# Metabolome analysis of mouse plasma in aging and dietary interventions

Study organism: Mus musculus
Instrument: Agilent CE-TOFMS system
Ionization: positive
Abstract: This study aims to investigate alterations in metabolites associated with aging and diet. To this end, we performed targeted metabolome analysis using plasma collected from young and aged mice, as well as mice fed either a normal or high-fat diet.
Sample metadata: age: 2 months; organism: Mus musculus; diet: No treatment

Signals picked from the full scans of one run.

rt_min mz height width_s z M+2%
3.14 64.984 3.0e3 6 - -
3.14 67.370 2.6e3 7 - -
3.16 425.213 7.0e3 34 - -
3.16 83.149 2.6e3 23 - -
3.17 66.559 4.8e3 6 - -
3.18 68.019 4.0e3 11 - -
3.19 107.072 3.7e3 7 - -
3.20 67.026 3.2e3 5 - -
3.20 457.345 2.8e3 5 - -
3.24 425.220 6.7e3 9 1 -
3.27 165.058 4.6e3 9 - -
3.28 68.997 5.9e3 59 - -
3.28 116.986 4.2e3 10 - -
3.29 65.991 9.5e3 5 - -
3.29 64.984 3.2e3 11 - -
3.30 117.008 2.6e3 7 - -
3.33 97.171 8.5e3 129 - -
3.33 87.042 3.7e3 305 - -
3.33 93.053 3.5e3 5 - -
3.36 66.024 8.9e3 6 - -
3.36 66.559 5.1e3 5 - -
3.39 68.024 4.2e3 9 - -
3.39 67.138 4.1e3 7 - -
3.42 297.239 2.7e3 21 - -
3.43 66.540 4.9e3 7 - -
3.43 162.990 3.9e3 25 - -
3.43 66.983 3.2e3 7 - -
3.46 66.230 8.5e3 13 - -
3.47 93.050 3.8e3 18 - -
3.47 66.988 3.0e3 6 - -
3.48 68.023 4.0e3 5 - -
3.49 68.019 4.0e3 6 - -
3.53 83.149 2.7e3 46 - -
3.54 66.634 4.5e3 6 - -
3.54 165.003 2.7e3 5 - -
3.56 297.245 2.7e3 9 - -
3.57 66.333 6.8e3 5 - -
3.57 425.220 6.5e3 10 - -
3.58 66.423 6.1e3 5 - -
3.58 107.073 3.9e3 33 - -
3.58 135.028 2.8e3 11 - -
3.59 153.031 7.0e3 27 - -
3.60 66.253 8.0e3 7 - -
3.62 66.917 3.4e3 7 - -
3.63 66.757 3.8e3 6 - -
3.64 55.037 1.0e4 4 - -
3.68 116.986 4.6e3 21 - -
3.69 135.023 2.9e3 4 - -
3.70 93.053 3.5e3 4 - -
3.72 66.813 3.5e3 5 - -
3.73 165.063 5.3e3 107 - -
3.73 164.984 3.0e3 10 - -
3.74 425.213 6.8e3 9 - -
3.74 162.991 4.0e3 22 - -
3.75 66.676 4.3e3 5 - -
3.75 457.353 3.1e3 102 - -
3.76 55.037 1.0e4 9 - -
3.76 66.005 8.7e3 5 - -
3.76 66.926 3.4e3 3 - -
3.78 64.980 2.8e3 11 - -
3.79 66.029 9.1e3 10 - -
3.82 67.026 3.2e3 5 - -
3.83 117.009 2.7e3 7 - -
3.84 66.535 5.1e3 7 - -
3.86 68.072 2.6e3 7 - -
3.87 66.024 9.0e3 13 - -
3.89 87.079 2.9e3 82 - -
3.90 425.219 7.7e3 5 - -
3.90 135.028 2.9e3 4 - -
3.90 164.984 2.9e3 5 - -
3.92 162.995 3.3e3 16 - -
3.94 297.245 2.6e3 16 - -
3.96 66.484 5.3e3 6 - -
3.96 64.019 3.3e3 29 - -
3.96 68.080 2.7e3 9 - -
3.98 385.291 3.0e3 43 - -
3.99 66.926 3.4e3 7 - -
4.00 66.573 4.7e3 4 - -
4.00 182.038 2.8e3 5 - -
4.02 425.220 6.8e3 8 - -
4.09 117.010 2.7e3 5 - -
4.10 66.446 5.8e3 5 - -
4.10 116.986 4.1e3 8 - -
4.12 66.474 5.4e3 9 - -
4.12 66.691 4.1e3 7 - -
4.14 153.031 6.9e3 28 - -
4.15 107.072 3.7e3 19 - -
4.16 66.776 3.9e3 6 - -
4.16 135.027 2.8e3 33 - -
4.16 164.985 2.7e3 13 - -
4.17 311.254 5.0e3 339 - -
4.19 69.000 5.3e3 11 - -
4.19 66.822 3.7e3 4 - -
4.20 162.991 4.1e3 15 - -
4.20 66.945 3.3e3 4 - -
4.20 297.239 2.7e3 14 - -
4.23 182.033 3.4e3 153 - -
4.24 66.550 5.1e3 6 - -
4.25 67.219 3.1e3 11 - -
4.29 369.301 4.9e3 168 - -
4.30 64.017 3.5e3 21 - -
4.32 183.211 2.5e3 147 - -
4.33 65.916 1.0e4 5 - -
4.33 83.149 2.9e3 32 - -
4.34 67.332 2.5e3 6 - -
4.35 69.000 4.7e3 4 - -
4.35 67.257 2.7e3 6 - -
4.36 425.219 7.3e3 3 - -
4.36 116.986 4.2e3 17 - -
4.36 66.997 3.2e3 5 - -
4.36 297.238 3.1e3 7 1 -
4.37 66.296 7.1e3 5 - -
4.37 68.023 3.8e3 9 - -
4.38 117.010 2.6e3 3 - -
4.39 66.936 3.2e3 4 - -
4.42 68.996 5.7e3 17 - -
4.42 164.991 3.3e3 7 - -
4.48 67.242 2.9e3 5 - -
4.48 67.295 2.7e3 5 - -
4.49 66.540 5.1e3 9 - -
4.49 93.050 4.1e3 51 - -
4.50 65.968 9.2e3 6 - -
4.52 68.019 3.8e3 6 - -
4.56 55.037 1.1e4 11 - -
4.58 87.080 2.9e3 51 - -
4.60 66.361 6.2e3 3 - -
4.60 162.991 4.1e3 27 - -
4.63 69.000 5.2e3 17 - -
4.63 66.719 4.2e3 7 - -
4.63 64.017 3.3e3 13 - -
4.63 377.329 3.0e3 26 - -
4.63 297.245 2.6e3 5 - -
4.64 68.021 4.0e3 10 - -
4.65 68.076 2.5e3 10 - -
4.66 97.212 3.7e3 5 - -
4.67 151.095 4.3e3 139 - -
4.67 116.986 4.1e3 9 - -
4.67 297.239 2.9e3 7 - -
4.68 66.936 3.2e3 5 - -
4.68 135.027 2.9e3 7 - -
4.70 65.860 1.1e4 8 - -
4.72 93.050 4.1e3 25 - -
4.72 67.002 3.2e3 3 - -
4.72 117.010 2.5e3 5 - -
4.73 65.864 1.1e4 5 - -
4.73 64.984 2.8e3 8 - -
4.74 66.917 3.4e3 7 - -
4.74 67.266 2.8e3 12 - -
4.75 425.220 6.4e3 7 - -
4.75 182.038 2.7e3 7 - -
4.77 66.408 5.9e3 5 - -
4.83 65.968 9.2e3 4 - -
4.84 135.027 2.9e3 19 - -
4.87 153.031 7.2e3 31 - -
4.88 66.804 3.8e3 7 - -
4.88 385.291 2.8e3 34 - -
4.90 67.195 3.2e3 7 - -
4.92 66.643 4.4e3 7 - -
4.92 107.073 3.8e3 40 - -
4.92 162.995 3.5e3 5 - -
4.95 55.037 1.0e4 5 - -
4.97 425.219 6.6e3 9 - -
4.97 66.446 5.9e3 6 - -
4.98 425.213 6.9e3 51 - -
4.99 66.550 4.8e3 5 - -
5.00 69.000 4.9e3 8 - -
5.02 116.997 4.7e3 6 - -
5.02 68.021 4.2e3 17 - -
5.02 297.239 2.6e3 15 - -
5.03 68.997 5.7e3 47 - -
5.03 66.587 4.6e3 5 - -
5.03 162.990 4.1e3 9 - -
5.04 66.789 3.8e3 4 - -
5.05 66.841 3.6e3 5 - -
5.06 83.149 2.6e3 19 - -
5.12 66.024 9.2e3 5 - -
5.12 67.266 2.8e3 4 - -
5.13 67.313 2.6e3 5 - -
5.14 66.418 5.8e3 7 - -
5.15 116.986 4.5e3 5 - -
5.16 64.018 3.5e3 35 - -
5.18 93.050 4.0e3 11 - -
5.18 297.245 2.6e3 4 - -
5.19 107.069 3.8e3 9 - -
5.22 68.020 4.0e3 11 - -
5.23 93.053 3.7e3 15 - -
5.24 182.033 3.3e3 39 - -
5.24 135.027 3.3e3 22 - -
5.24 377.330 3.2e3 85 - -
5.25 66.230 8.4e3 16 - -
5.26 425.220 7.0e3 11 1 -
5.26 66.992 3.2e3 6 - -
5.28 93.049 3.3e3 5 - -
5.29 75.080 6.2e3 205 - -
5.29 297.239 3.0e3 26 - -
5.30 162.990 4.1e3 9 - -
5.32 65.883 1.1e4 6 - -
5.32 165.063 5.0e3 87 - -
5.32 67.361 2.6e3 4 - -
5.33 66.596 4.8e3 5 - -
